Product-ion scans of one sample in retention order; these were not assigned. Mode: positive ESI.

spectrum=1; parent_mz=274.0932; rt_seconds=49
MZ	intensity [%]
85.028	7.5
95.060	28.1
113.071	100.0
126.032	5.5
127.038	5.0
187.038	14.3
//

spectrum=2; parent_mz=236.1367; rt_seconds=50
MZ	intensity [%]
57.029	13.8
58.066	52.9
59.070	16.3
60.080	21.5
75.042	47.1
85.027	24.5
87.043	100.0
103.037	14.9
105.053	16.8
131.086	18.7
//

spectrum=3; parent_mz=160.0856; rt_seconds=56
MZ	intensity [%]
70.066	5.2
89.038	8.8
98.098	100.0
99.099	12.2
142.087	5.2
//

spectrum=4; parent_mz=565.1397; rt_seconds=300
MZ	intensity [%]
379.078	52.2
391.083	22.6
397.085	26.9
409.090	100.0
410.088	29.4
427.101	80.8
428.106	31.6
445.115	48.4
457.114	32.5
469.107	26.6
481.113	35.2
493.107	22.0
499.126	38.5
511.125	73.9
512.120	29.5
529.134	76.2
530.134	27.4
547.142	54.1
//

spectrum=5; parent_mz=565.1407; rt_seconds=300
MZ	intensity [%]
325.072	21.4
355.081	20.9
379.082	49.4
397.096	24.5
409.093	73.8
427.103	100.0
428.108	20.1
445.106	34.0
457.107	27.2
469.114	36.2
481.107	29.6
493.107	22.9
499.125	38.4
511.120	72.0
512.132	23.6
529.134	74.4
530.133	23.9
547.142	53.0
//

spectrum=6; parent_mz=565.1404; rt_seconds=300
MZ	intensity [%]
379.084	40.6
391.078	28.9
397.089	45.3
409.090	75.8
427.099	97.6
445.112	41.9
451.101	23.5
457.107	36.8
469.111	34.9
475.108	21.0
481.115	31.8
493.113	43.6
499.124	56.1
511.125	100.0
529.129	90.9
530.130	30.1
547.140	61.4
548.150	24.8
//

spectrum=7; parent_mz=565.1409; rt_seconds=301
MZ	intensity [%]
379.085	41.2
397.095	29.7
409.091	100.0
415.111	20.8
427.102	98.7
428.107	25.8
445.110	54.4
457.112	36.0
469.115	52.4
481.109	48.2
493.122	30.5
499.118	54.8
511.120	81.0
512.120	20.8
529.131	93.7
530.133	24.3
547.148	52.2
548.135	25.0
//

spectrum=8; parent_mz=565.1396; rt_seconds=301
MZ	intensity [%]
379.078	31.7
391.085	19.3
397.094	24.2
409.092	72.6
410.098	23.9
427.102	100.0
428.108	27.8
445.111	34.7
457.120	29.6
469.107	29.8
481.108	38.7
499.122	37.8
511.121	72.8
512.120	20.4
529.133	68.2
530.135	25.2
547.141	45.4
548.142	19.3
//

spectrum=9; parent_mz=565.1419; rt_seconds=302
MZ	intensity [%]
379.079	43.0
409.091	90.1
427.102	100.0
428.107	26.7
445.110	31.9
457.111	30.8
469.112	32.5
475.107	21.6
481.116	27.5
493.112	21.0
499.128	30.3
511.121	64.2
512.122	21.9
529.131	64.0
530.137	33.3
547.146	43.1
548.147	18.5
565.139	19.6
//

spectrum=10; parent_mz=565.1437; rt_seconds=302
MZ	intensity [%]
379.077	39.9
409.093	73.2
410.098	15.2
427.102	100.0
428.110	19.6
445.107	29.3
457.114	17.4
469.113	16.8
475.116	18.6
481.108	27.7
493.144	15.4
499.122	26.4
500.130	14.1
511.119	67.3
512.119	27.5
529.135	63.7
530.140	25.2
547.141	43.7
//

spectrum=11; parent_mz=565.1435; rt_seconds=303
MZ	intensity [%]
325.069	19.9
379.080	26.0
397.088	23.3
409.092	76.8
410.097	20.4
427.102	100.0
428.107	20.8
445.117	21.9
457.113	20.0
469.109	15.9
481.110	27.8
493.114	18.1
499.119	35.0
511.120	62.6
512.119	14.4
529.130	57.3
530.137	19.8
547.147	31.5
//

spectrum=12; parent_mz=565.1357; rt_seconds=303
MZ	intensity [%]
379.083	34.0
391.078	22.2
397.095	20.5
409.090	90.9
410.096	23.1
427.103	100.0
428.108	25.8
445.107	33.2
469.110	22.9
475.115	19.8
481.108	30.3
493.108	21.5
499.124	32.8
500.117	19.6
511.123	58.2
529.132	61.1
547.147	42.9
565.143	20.1
//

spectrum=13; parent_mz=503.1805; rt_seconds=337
MZ	intensity [%]
85.028	8.9
127.037	6.6
137.059	100.0
138.062	10.7
161.060	33.0
163.043	6.9
175.074	19.0
179.072	10.7
187.069	14.6
251.097	8.9
260.082	6.6
279.097	23.2
280.078	7.0
291.108	8.3
292.104	6.6
311.130	39.7
312.125	9.0
323.134	11.0
//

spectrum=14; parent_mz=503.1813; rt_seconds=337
MZ	intensity [%]
122.057	7.0
133.062	8.4
137.060	100.0
138.062	15.3
161.060	21.1
175.074	26.1
179.069	5.9
187.077	10.9
187.117	8.8
199.074	11.7
201.090	6.0
251.112	12.2
279.107	19.1
291.096	20.8
292.112	17.8
311.127	59.4
312.129	10.2
323.136	12.1
//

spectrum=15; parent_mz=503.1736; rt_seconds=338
MZ	intensity [%]
85.026	3.5
137.059	100.0
138.059	7.5
161.058	19.6
163.038	4.7
175.075	29.2
176.079	5.9
187.077	8.7
199.072	7.0
251.114	6.3
279.098	23.6
283.137	5.3
291.099	4.1
311.126	42.1
312.146	10.5
323.124	15.4
324.130	4.9
351.166	3.8
//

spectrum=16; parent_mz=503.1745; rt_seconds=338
MZ	intensity [%]
85.028	7.4
137.059	100.0
138.060	6.9
161.060	24.4
175.073	43.7
176.077	10.8
187.075	16.8
189.100	7.4
199.075	8.9
251.097	13.2
279.102	31.4
280.094	6.7
291.105	7.5
292.101	7.0
311.127	54.2
312.127	17.3
323.133	19.0
341.130	6.6
//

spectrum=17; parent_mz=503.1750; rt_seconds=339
MZ	intensity [%]
85.030	6.3
87.060	5.6
126.023	5.2
137.062	100.0
138.066	6.5
161.058	26.2
175.076	38.1
187.072	17.5
199.077	8.7
251.104	11.3
279.101	21.9
280.108	5.7
291.100	14.5
292.107	6.7
311.126	67.3
312.125	15.1
323.129	24.9
324.125	7.8
//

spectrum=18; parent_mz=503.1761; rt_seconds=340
MZ	intensity [%]
85.028	5.2
91.057	6.3
137.059	100.0
138.063	9.5
149.181	5.0
161.061	24.1
162.064	5.1
175.073	40.6
187.077	11.6
199.085	15.9
251.110	11.0
279.102	30.7
291.100	8.3
292.097	9.6
311.131	75.7
312.133	13.3
323.128	18.6
324.128	5.9
//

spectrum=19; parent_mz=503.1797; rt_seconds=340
MZ	intensity [%]
85.029	6.1
137.060	100.0
138.066	8.1
161.062	17.8
163.038	6.4
175.073	32.6
176.075	7.7
187.077	22.6
199.072	18.2
203.067	7.4
251.101	8.8
279.102	29.9
280.104	16.8
291.099	13.2
292.098	9.6
311.128	58.7
312.125	22.5
323.126	22.5
//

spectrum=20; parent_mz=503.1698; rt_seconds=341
MZ	intensity [%]
85.028	9.0
137.059	100.0
138.065	11.2
161.061	17.0
162.064	9.3
175.076	30.1
187.075	10.2
199.079	7.0
247.069	5.3
251.106	10.8
279.104	30.3
280.103	6.9
291.098	9.3
292.099	6.4
295.118	6.5
311.128	47.4
312.130	10.8
323.123	19.2
//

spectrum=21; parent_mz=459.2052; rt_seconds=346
MZ	intensity [%]
93.069	7.9
103.065	6.2
111.039	6.7
121.101	8.6
131.083	5.4
147.043	6.4
149.094	100.0
150.100	5.5
167.107	31.3
168.119	7.4
293.141	13.5
311.148	29.0
//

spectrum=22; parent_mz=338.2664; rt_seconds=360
MZ	intensity [%]
145.026	5.1
177.055	12.1
180.175	100.0
181.181	19.8
//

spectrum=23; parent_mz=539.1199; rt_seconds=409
MZ	intensity [%]
69.040	4.2
85.029	3.9
127.039	3.7
377.085	100.0
378.090	18.3
378.209	2.9
//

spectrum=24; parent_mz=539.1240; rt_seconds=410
MZ	intensity [%]
85.031	6.2
377.085	100.0
378.090	13.6
503.078	2.1
//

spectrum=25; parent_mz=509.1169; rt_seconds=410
MZ	intensity [%]
73.028	4.2
85.027	7.1
167.106	3.9
177.055	3.6
207.064	3.3
347.075	100.0
348.076	16.4
348.121	6.9
//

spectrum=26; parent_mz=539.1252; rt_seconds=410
MZ	intensity [%]
85.029	4.8
127.038	2.9
377.086	100.0
378.090	21.6
379.088	4.5
419.103	3.2
//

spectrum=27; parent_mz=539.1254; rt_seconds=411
MZ	intensity [%]
85.027	4.4
127.037	3.3
377.087	100.0
378.091	20.6
379.091	2.5
//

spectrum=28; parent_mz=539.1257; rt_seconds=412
MZ	intensity [%]
85.027	3.9
362.060	2.3
377.087	100.0
378.091	17.8
379.086	3.1
419.099	2.5
//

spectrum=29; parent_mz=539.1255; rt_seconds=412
MZ	intensity [%]
85.027	6.0
362.061	2.3
377.084	100.0
378.090	21.7
379.089	3.8
419.107	2.7
//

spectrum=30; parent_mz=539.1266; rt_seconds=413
MZ	intensity [%]
85.028	3.7
362.052	2.7
377.087	100.0
378.089	19.6
379.088	3.8
//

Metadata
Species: Eremophila incisa
Instrument: micrOTOF-Q II
Sample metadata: setting: eremean; material: leaf extract; phylogenetic clade: h12
Title: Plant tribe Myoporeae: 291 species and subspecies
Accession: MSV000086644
